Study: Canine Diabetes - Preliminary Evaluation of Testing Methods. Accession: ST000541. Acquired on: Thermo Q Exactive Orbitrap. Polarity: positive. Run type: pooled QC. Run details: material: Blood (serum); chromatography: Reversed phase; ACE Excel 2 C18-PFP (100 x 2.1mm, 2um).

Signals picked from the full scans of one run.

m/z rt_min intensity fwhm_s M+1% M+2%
422.7454 0.69 4.8e5 2 - -
233.8994 0.69 4.8e5 2 - -
426.7400 0.69 4.4e5 1 - -
492.7301 0.69 4.2e5 2 - -
368.7815 0.69 3.6e5 1 - -
500.7618 0.69 3.2e5 2 - -
416.7109 0.69 3.1e5 2 - -
436.7688 0.69 2.9e5 2 - -
502.7588 0.69 2.8e5 2 - -
252.8652 0.69 2.8e5 2 - -
494.7276 0.69 2.7e5 2 - -
366.7842 0.69 8.8e5 2 - -
231.9881 0.69 8.4e5 1 - -
254.8141 0.69 8.0e5 1 - -
434.7714 0.69 6.9e5 2 - -
376.8127 0.69 6.3e5 2 - -
268.0273 0.69 6.0e5 1 - -
242.8359 0.69 5.9e5 2 - -
356.7550 0.69 5.7e5 2 - -
284.0012 0.69 5.6e5 1 - -
256.8113 0.69 5.3e5 1 - -
442.8030 0.69 4.6e5 2 - -
336.0146 0.69 4.5e5 1 - -
180.8829 0.69 4.3e5 2 - -
300.7943 0.69 4.0e5 1 - -
354.7580 0.69 3.9e5 2 - -
255.9774 0.69 3.4e5 1 - -
444.8003 0.69 3.4e5 2 - -
490.7327 0.69 3.3e5 2 - -
351.9887 0.69 3.3e5 1 - -
440.7201 0.69 3.2e5 2 - -
318.8541 0.69 2.8e5 2 - -
205.0919 0.69 2.6e5 1 - -
271.9512 0.69 2.2e5 1 - -
151.9509 0.69 2.2e5 1 - -
438.7219 0.69 2.2e5 1 - -
120.0031 0.70 1.5e6 1 - -
135.9770 0.70 7.2e5 1 - -
79.9897 0.70 6.2e5 4 - -
287.0696 0.70 5.6e5 1 - -
159.1488 0.70 5.3e5 2 - -
400.7368 0.70 4.2e5 2 - -
414.7137 0.70 3.8e5 2 - -
396.7430 0.70 3.8e5 2 - -
183.1101 0.70 3.1e5 1 - -
218.0421 0.70 3.1e5 1 - -
98.0002 0.70 2.8e5 4 - -
214.0560 0.70 2.7e5 1 - -
412.7169 0.70 2.7e5 2 - -
472.6726 0.70 2.4e5 2 - -
230.0299 0.70 2.2e5 1 - -
134.0187 0.70 1.6e6 2 - -
170.8540 0.70 1.5e6 2 - -
149.9926 0.70 8.5e5 1 - -
165.9875 0.70 7.6e5 2 - -
201.9333 0.70 6.7e5 1 - -
192.9983 0.70 5.4e5 2 - -
458.6954 0.70 3.0e5 2 - -
174.8486 0.70 2.5e5 2 - -
474.6696 0.70 2.3e5 2 - -
454.7009 0.70 2.2e5 2 - -
274.7911 0.70 1.7e6 1 - -
288.7679 0.70 1.5e6 1 - -
156.8772 0.70 1.5e6 2 - -
330.7524 0.70 1.4e6 1 - -
76.0393 0.70 1.3e6 1 - -
128.0316 0.70 1.2e6 1 - -
172.8513 0.70 1.2e6 2 - -
286.7708 0.70 1.2e6 1 - -
314.7787 0.70 1.1e6 1 - -
388.7108 0.70 9.9e5 1 - -
390.7078 0.70 9.6e5 1 - -
290.7651 0.70 9.4e5 1 - -
332.7495 0.70 9.4e5 1 - -
404.6847 0.70 8.4e5 1 - -
328.7554 0.70 8.3e5 1 - -
200.8588 0.70 7.9e5 1 - -
448.6665 0.70 7.6e5 1 - -
216.8330 0.70 7.5e5 2 - -
142.9004 0.70 7.4e5 2 - -
316.7756 0.70 7.1e5 1 - -
446.6696 0.70 7.0e5 1 - -
312.7812 0.70 6.6e5 1 - -
406.6818 0.70 6.4e5 1 - -
230.8096 0.70 6.2e5 2 - -
346.7263 0.70 5.9e5 1 - -
133.0970 0.70 5.6e5 1 - -
228.8124 0.70 5.4e5 2 - -
386.7139 0.70 5.3e5 1 - -
464.6407 0.70 5.0e5 1 - -
450.6636 0.70 4.5e5 1 - -
348.7235 0.70 4.5e5 1 - -
462.6436 0.70 4.5e5 1 - -
392.7050 0.70 4.3e5 1 - -
276.7881 0.70 4.1e5 1 - -
334.7464 0.70 3.8e5 1 - -
304.7419 0.70 3.8e5 1 - -
260.8142 0.70 3.2e5 1 - -
344.7293 0.70 2.9e5 1 - -
158.8744 0.70 2.9e5 2 - -
306.7388 0.70 2.6e5 1 - -
257.9984 0.70 2.5e5 1 - -
232.8066 0.70 2.3e5 2 - -
302.7448 0.70 2.2e5 1 - -
258.8172 0.71 1.5e6 1 - -
171.0164 0.71 1.2e6 1 - -
227.9438 0.71 7.6e5 1 - -
116.0704 0.71 7.1e5 1 - -
157.0736 0.71 6.5e5 1 - -
177.0244 0.71 6.4e5 2 - -
285.9021 0.71 5.1e5 1 - -
243.9176 0.71 4.9e5 1 - -
301.8760 0.71 3.7e5 1 - -
287.8995 0.71 3.3e5 1 - -
303.8732 0.71 2.9e5 1 - -
112.0366 0.71 2.8e5 1 - -
343.8606 0.71 2.7e5 1 - -
112.0869 0.71 2.7e5 1 - -
158.0212 0.71 2.6e5 1 - -
361.8318 0.71 2.6e5 1 - -
345.8578 0.71 2.5e5 1 - -
245.9148 0.71 2.5e5 1 - -
227.1133 0.71 1.8e6 1 - -
248.9982 0.71 1.0e6 1 - -
205.1175 0.71 9.1e5 2 - -
320.9659 0.71 8.0e5 1 - -
205.1542 0.71 6.9e5 1 - -
264.9722 0.71 6.6e5 1 - -
187.1184 0.71 5.2e5 1 - -
376.9271 0.71 4.6e5 1 - -
184.0728 0.71 4.4e5 2 - -
306.9569 0.71 4.1e5 1 - -
334.9421 0.71 4.0e5 1 - -
378.9243 0.71 4.0e5 1 - -
250.9955 0.71 3.8e5 1 - -
221.9875 0.71 3.6e5 1 - -
224.1125 0.71 3.1e5 1 - -
322.9310 0.71 2.9e5 1 - -
221.0415 0.71 2.9e5 2 - -
229.9406 0.71 2.9e5 1 - -
266.9689 0.71 2.7e5 1 - -
336.9398 0.71 2.4e5 1 - -
259.0274 0.71 2.4e5 1 - -
308.9534 0.71 2.3e5 1 - -
324.9274 0.71 2.2e5 1 - -
318.9688 0.71 1.3e6 1 - -
163.9776 0.71 7.7e5 2 - -
180.0030 0.71 7.5e5 1 - -
225.0338 0.71 3.2e5 1 - -
316.9841 0.71 2.8e5 1 - -
276.9846 0.71 2.2e5 1 - -
350.0484 0.72 4.5e5 1 - -
115.0753 0.72 4.2e5 4 - -
316.0545 0.72 4.1e5 1 - -
338.0355 0.72 3.4e5 1 - -
359.0907 0.72 2.9e5 1 - -
215.0690 0.72 4.6e5 1 - -
337.1082 0.72 3.1e5 1 - -
298.0509 0.72 2.9e5 2 - -
148.0732 0.72 8.6e5 2 - -
84.0442 0.72 7.9e5 3 - -
101.0708 0.72 6.1e5 3 - -
129.0909 0.72 3.1e5 3 - -
205.0677 0.73 1.7e6 2 7 -
270.1175 0.73 1.6e6 2 11 -
134.0446 0.73 9.7e5 2 - -
167.0215 0.73 8.6e5 2 - -
206.1239 0.73 4.9e5 1 - -
232.1398 0.73 2.9e5 2 - -
349.1208 0.73 2.3e5 1 - -
74.0600 0.73 1.4e6 3 2 -
325.1120 0.73 1.2e6 2 18 -
171.0889 0.73 8.9e5 2 - -
315.1266 0.73 8.7e5 1 14 -
163.0596 0.73 7.3e5 2 - -
144.0653 0.73 6.1e5 2 - -
154.0474 0.73 4.6e5 2 - -
183.0858 0.73 4.3e5 2 - -
88.0393 0.73 3.0e5 3 - -
96.0676 0.73 2.8e5 3 - -
168.0060 0.73 2.7e5 2 - -
165.0756 0.73 2.2e5 2 - -
85.0284 0.73 1.7e6 2 6 -
97.0284 0.73 1.2e6 2 6 -
180.0862 0.73 1.0e6 5 - -
177.1231 0.73 7.5e5 3 - -
109.0283 0.73 3.5e5 2 - -
98.9840 0.73 2.5e5 2 - -
115.0388 0.73 2.4e5 2 - -
174.0190 0.74 1.2e6 2 - -
173.1283 0.74 2.8e5 3 - -
152.0373 0.74 8.9e5 2 4 -
391.1008 0.74 7.6e5 1 13 -
189.9930 0.74 4.8e5 2 - -
407.0748 0.74 2.8e5 1 - -
390.1045 0.74 2.2e5 1 - -
87.0440 0.74 5.7e5 4 - -
105.0545 0.74 4.5e5 3 - -
241.1023 0.75 1.1e6 2 8 -
123.0650 0.75 3.1e5 3 - -
467.1440 0.75 2.3e5 1 - -
223.0919 0.75 1.2e6 2 7 -
468.1406 0.75 1.1e6 1 15 -
446.1585 0.75 5.1e5 1 14 -
484.1149 0.75 3.7e5 1 15 -
245.0733 0.75 2.2e5 3 - -
241.1288 0.75 2.3e5 1 - -
220.1051 0.76 7.2e5 2 - -
154.1335 0.76 6.8e5 2 7 -
122.0688 0.76 1.3e6 2 2 -
102.0660 0.76 2.6e5 2 - -
186.0163 0.76 2.2e5 3 - -
204.0086 0.76 1.1e6 2 5 11
150.1121 0.76 1.0e6 1 7 -
83.0215 0.76 7.5e5 4 - -
205.0239 0.76 2.8e5 2 - -
210.9676 0.76 2.2e5 2 - -
191.1386 0.77 1.0e6 1 9 -
178.1070 0.77 5.9e5 2 8 -
236.0789 0.77 2.4e5 2 - -
214.0583 0.77 1.8e6 2 6 8
122.0267 0.77 8.6e5 3 - -
192.0239 0.77 4.3e5 2 15 -
175.0709 0.77 2.5e5 2 - -
308.2169 0.78 5.1e5 1 16 -
306.2128 0.78 5.0e5 1 - -
292.1494 0.78 4.7e5 1 19 -
144.9919 0.78 4.4e5 4 - -
315.1628 0.78 3.6e5 1 - -
210.0166 0.78 3.5e5 2 - -
305.1132 0.78 2.4e5 1 - -
220.0663 0.78 4.3e5 2 - -
164.1279 0.78 4.3e5 1 - -
93.0546 0.78 1.2e6 2 5 -
119.0337 0.78 5.9e5 2 - -
85.0284 0.78 4.4e5 5 - -
149.0265 0.78 4.3e5 2 5 -
113.0709 0.78 3.0e5 2 - -
177.0994 0.78 2.4e5 2 - -
273.1202 0.79 6.7e5 1 10 -
75.0441 0.79 4.7e5 2 - -
117.0547 0.79 4.3e5 7 - -
265.0223 0.79 2.9e5 6 8 -
309.1285 0.79 2.7e5 3 - -
115.0364 0.79 1.2e6 2 - -
159.0260 0.79 7.0e5 2 - -
207.0968 0.79 2.4e5 2 - -
177.0066 0.79 1.4e6 2 5 -
205.0814 0.79 6.8e5 6 8 -
172.9560 0.79 3.8e5 2 - -
131.9297 0.79 3.0e5 3 - -
104.5279 0.79 3.0e5 2 - -
149.9401 0.79 2.7e5 2 - -
106.0499 0.79 2.6e5 3 - -
112.0281 0.79 2.5e5 1 - -
88.5207 0.79 2.2e5 3 - -
134.0270 0.80 5.5e5 2 - -
100.0503 0.80 2.4e5 1 - -
100.0288 0.80 5.1e5 2 - -
139.5309 0.80 4.2e5 2 - -
95.5228 0.80 4.2e5 2 - -
310.1125 0.80 3.8e5 3 - -
119.0833 0.80 1.1e6 2 - -
181.0324 0.80 8.3e5 2 - -
116.0457 0.80 7.1e5 2 - -
84.9595 0.80 5.1e5 4 - -
134.0809 0.81 1.5e6 3 - -
113.0320 0.81 1.1e6 2 - -
148.0382 0.81 6.0e5 1 - -
223.1908 0.81 3.3e5 2 - -
203.1384 0.81 3.2e5 2 - -
88.0757 0.81 2.9e5 7 - -
128.5214 0.81 2.9e5 2 - -
137.5266 0.81 2.2e5 2 - -
99.0552 0.81 3.1e5 6 - -
192.0460 0.81 3.1e5 2 - -
70.0126 0.81 4.6e5 2 - -
114.0550 0.81 4.5e5 6 - -
161.0920 0.81 3.2e5 2 - -
141.0356 0.81 2.5e5 2 - -
249.0274 0.81 1.5e6 3 8 -
162.0756 0.81 4.7e5 2 - -
237.1072 0.81 3.7e5 2 - -
274.0811 0.81 2.7e5 2 - -
309.0599 0.81 2.3e5 2 - -
229.0702 0.82 7.3e5 1 17 -
204.0862 0.82 7.2e5 3 8 -
105.1040 0.82 6.6e5 3 - -
184.5504 0.82 6.3e5 2 21 -
204.5620 0.82 5.3e5 2 21 -
263.0706 0.82 4.7e5 1 - -
87.0441 0.82 4.6e5 5 - -
147.0359 0.82 4.5e5 2 - -
222.0965 0.82 3.8e5 3 - -
203.0315 0.82 2.8e5 2 - -
83.0491 0.82 2.7e5 2 - -
147.0650 0.82 1.2e6 6 - -
264.9998 0.82 1.0e6 3 12 8
81.0335 0.82 1.0e6 2 - -
413.0957 0.82 9.0e5 2 16 -
121.0681 0.82 5.8e5 2 - -
143.5433 0.82 4.4e5 2 - -
131.0698 0.82 4.0e5 5 - -
213.5673 0.82 4.0e5 1 - -
103.0391 0.82 3.4e5 3 - -
214.0650 0.82 3.2e5 2 - -
254.9708 0.82 3.0e5 3 - -
91.0274 0.82 2.9e5 3 - -
189.0728 0.82 2.8e5 2 - -
353.1011 0.82 2.5e5 1 - -
167.0911 0.82 2.5e5 2 - -
188.0912 0.82 2.2e5 2 - -
263.9920 0.82 2.2e5 2 - -
115.0868 0.82 1.6e6 2 - -
192.0348 0.82 1.2e6 2 20 -
111.0440 0.82 9.7e5 3 - -
274.0682 0.82 9.2e5 2 32 -
178.0530 0.82 4.9e5 2 - -
191.1021 0.82 4.7e5 2 - -
263.0865 0.82 3.6e5 2 - -
151.0276 0.82 3.3e5 3 - -
176.0599 0.82 2.6e5 1 - -
373.1070 0.82 2.3e5 1 - -
224.1122 0.82 2.2e5 2 - -
419.0388 0.82 2.2e5 1 - -
258.0941 0.82 2.1e5 1 - -
177.0865 0.83 1.1e6 2 - -
152.0466 0.83 8.2e5 2 - -
193.0541 0.83 3.0e5 2 - -
215.0520 0.83 2.7e5 2 - -
162.1120 0.83 2.5e5 2 - -
235.0384 0.83 2.3e5 2 - -
122.5278 0.83 1.1e6 3 - -
193.0702 0.83 5.4e5 2 - -
111.0199 0.83 2.3e5 3 - -
210.0967 0.83 2.1e5 2 - -
182.0477 0.84 1.7e6 2 - -
155.0283 0.84 7.7e5 2 - -
134.0443 0.84 7.5e5 3 - -
259.0752 0.84 3.3e5 1 - -
237.0617 0.84 3.2e5 2 - -
277.0885 0.84 3.1e5 1 - -
176.0663 0.84 2.6e5 2 - -
248.1234 0.84 2.2e5 2 - -
133.0494 0.84 1.2e6 3 - -
177.0409 0.84 3.3e5 1 - -
244.0789 0.84 2.9e5 4 - -
204.0972 0.84 2.2e5 2 - -
102.0549 0.85 1.1e6 3 - -
200.0228 0.85 6.2e5 2 - -
384.1436 0.85 5.2e5 2 - -
173.0419 0.85 4.8e5 3 - -
102.5124 0.85 3.5e5 1 - -
191.1496 0.85 2.3e5 2 - -
79.0178 0.85 1.5e6 4 - -
160.0341 0.85 9.0e5 2 - -
154.0265 0.85 8.4e5 2 - -
130.0619 0.85 8.1e5 2 - -
81.5205 0.85 6.7e5 2 - -
112.0502 0.85 4.3e5 2 - -
175.1074 0.85 3.6e5 3 - -
190.9862 0.85 2.5e5 2 - -
192.5752 0.85 8.6e5 1 - -
124.5253 0.85 3.6e5 3 - -
315.0855 0.85 3.4e5 1 - -
71.0727 0.85 2.4e5 2 - -
188.1752 0.86 6.7e5 2 - -
132.1014 0.86 3.6e5 2 - -
221.1129 0.86 3.5e5 2 - -
257.0737 0.86 2.9e5 2 - -
250.1069 0.86 2.5e5 1 - -
365.1048 0.86 5.4e5 2 - -
91.0275 0.86 4.1e5 1 - -
171.0511 0.86 3.3e5 2 - -
342.0139 0.86 3.1e5 5 - -
81.5206 0.86 9.2e5 4 - -
151.0472 0.86 9.0e5 2 - -
246.1439 0.86 5.2e5 2 - -
150.0218 0.86 2.3e5 2 - -
88.0232 0.87 1.0e6 5 - -
130.9652 0.87 4.0e5 13 - -
103.0501 0.87 2.6e5 12 - -
199.0629 0.87 2.3e5 2 - -
113.9640 0.87 4.2e5 4 - -
148.9759 0.87 4.0e5 6 - -
217.1541 0.87 3.9e5 2 - -
88.0757 0.87 2.7e5 15 - -
172.9560 0.87 2.3e5 3 - -
127.0753 0.87 2.3e5 6 - -
159.0623 0.87 2.3e5 2 - -
70.0126 0.87 8.9e5 4 - -
161.0918 0.87 4.2e5 3 - -
260.1344 0.87 3.5e5 1 - -
171.9915 0.87 2.6e5 12 - -
249.1551 0.88 1.1e6 1 11 -
158.9611 0.88 6.7e5 6 - -
278.0799 0.88 6.5e5 2 11 -
239.0632 0.88 5.1e5 3 - -
101.0596 0.88 4.7e5 10 - -
130.0080 0.88 2.8e5 5 - -
